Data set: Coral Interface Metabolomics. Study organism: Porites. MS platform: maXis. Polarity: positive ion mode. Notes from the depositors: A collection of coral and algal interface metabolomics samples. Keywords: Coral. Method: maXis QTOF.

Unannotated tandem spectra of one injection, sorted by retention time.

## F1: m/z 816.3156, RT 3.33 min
VS, 50-100%: 816.3125
S, 20-50%: 351.2017
M, 5-20%: 123.0954, 161.9223, 185.0388, 199.1790, 261.1314, 342.1708, 362.0805, 377.0999, 420.2220, 509.1650, 563.1732, 626.4416, 630.2397, 663.3033, 718.2498, 740.3937, 771.2969, 772.3115, 788.3083, 798.3163

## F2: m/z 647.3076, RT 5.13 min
VS, 50-100%: 350.0416, 368.0494
S, 20-50%: 262.2563
M, 5-20%: 92.0547, 106.0737, 115.0364, 123.0823, 126.0362, 144.0789, 227.1239, 228.1346, 233.1581, 252.0615, 270.0708, 332.0329, 337.1023, 349.8177, 351.0420, 369.0525, 384.0171, 471.8087, 647.3100

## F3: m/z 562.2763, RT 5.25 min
VS, 50-100%: 283.0200
M, 5-20%: 57.9203, 115.9936, 125.0974, 132.0619, 172.0291, 203.0546, 208.0801, 234.0544, 243.0096, 265.0094, 283.1577, 284.0195, 302.2404, 320.2545, 337.0902, 338.1092, 351.2171, 355.2221, 445.0699, 517.1830, 544.2773

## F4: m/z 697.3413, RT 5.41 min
VS, 50-100%: 697.3362
S, 20-50%: 695.3217
M, 5-20%: 137.9396, 174.0372, 174.1421, 196.1023, 199.0557, 212.0588, 241.1599, 266.9425, 279.2441, 334.2529, 355.1881, 386.7486, 397.1577, 417.1433, 425.9959, 444.7929, 490.9102, 518.9637, 534.2848, 535.2858

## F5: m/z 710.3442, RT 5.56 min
VS, 50-100%: 710.3413
S, 20-50%: 119.0886, 127.0503, 157.0797, 177.0502, 177.0898, 249.1837, 254.1949, 299.1797, 337.1009, 363.2203, 364.9537, 376.1537, 394.2039, 414.2373, 467.0236, 489.1499, 523.9432, 553.0620, 661.0839, 666.2304, 706.8209

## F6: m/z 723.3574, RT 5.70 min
VS, 50-100%: 723.3561
S, 20-50%: 561.3181
M, 5-20%: 105.0709, 112.0562, 163.0629, 171.1167, 178.0517, 193.0166, 206.9062, 227.1062, 239.1425, 286.2317, 326.7870, 337.1078, 339.1630, 343.1393, 370.7611, 388.7219, 389.3335, 548.7423, 644.0585, 717.2662

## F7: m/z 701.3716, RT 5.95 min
VS, 50-100%: 701.3699
M, 5-20%: 123.1066, 163.0597, 166.0564, 197.0583, 245.2360, 248.9329, 264.2375, 287.2431, 293.1556, 321.1016, 335.0093, 337.1015, 343.1279, 359.2119, 364.0733, 374.2248, 383.1575, 508.0763, 539.3147, 641.3365, 644.4615

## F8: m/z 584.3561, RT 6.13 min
VS, 50-100%: 525.2828
S, 20-50%: 526.2803
M, 5-20%: 104.1085, 116.0772, 119.0841, 188.1402, 197.1340, 216.1633, 242.2898, 255.1279, 261.1096, 338.1096, 393.2225, 397.2376, 406.2581, 415.1854, 425.2566, 425.3404, 443.2899, 525.3466, 525.4286, 530.4573

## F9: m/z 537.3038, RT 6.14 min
VS, 50-100%: 537.3030
M, 5-20%: 75.9702, 104.1104, 122.1074, 132.1260, 147.0675, 164.9289, 196.1388, 221.0745, 243.2050, 262.2292, 269.9621, 281.2245, 328.3882, 375.2605, 414.2623, 423.4648, 448.8526, 525.2599
W, 0-5%: 107.0835, 207.0264, 413.2312

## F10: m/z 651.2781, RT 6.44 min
VS, 50-100%: 337.1017, 425.2645
S, 20-50%: 165.1174, 349.2440
M, 5-20%: 187.1485, 200.1733, 201.1588, 245.1831, 249.1238, 315.1906, 318.3358, 326.2115, 327.1964, 336.8889, 338.1039, 339.1182, 341.0538, 349.1519, 426.2719, 427.2739, 491.0461, 582.2285

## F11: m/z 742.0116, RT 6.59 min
VS, 50-100%: 504.3437
S, 20-50%: 104.1067, 445.2732, 505.3524
M, 5-20%: 105.1103, 303.1544, 349.2310, 446.2852, 482.2815, 482.3560, 501.8352, 502.3312, 503.4055, 503.7043, 503.8337, 504.4273, 504.4765, 506.3569, 520.3286, 679.3954, 723.4341, 742.0126

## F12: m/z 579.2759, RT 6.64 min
VS, 50-100%: 301.1416
S, 20-50%: 302.1441, 353.2672
M, 5-20%: 104.1072, 120.0664, 147.9727, 149.0264, 176.9939, 195.0054, 248.9999, 259.8836, 290.0293, 323.0316, 354.2703, 357.1428, 368.6581, 371.1815, 378.2270, 480.3139, 504.8329, 561.2781, 579.2675
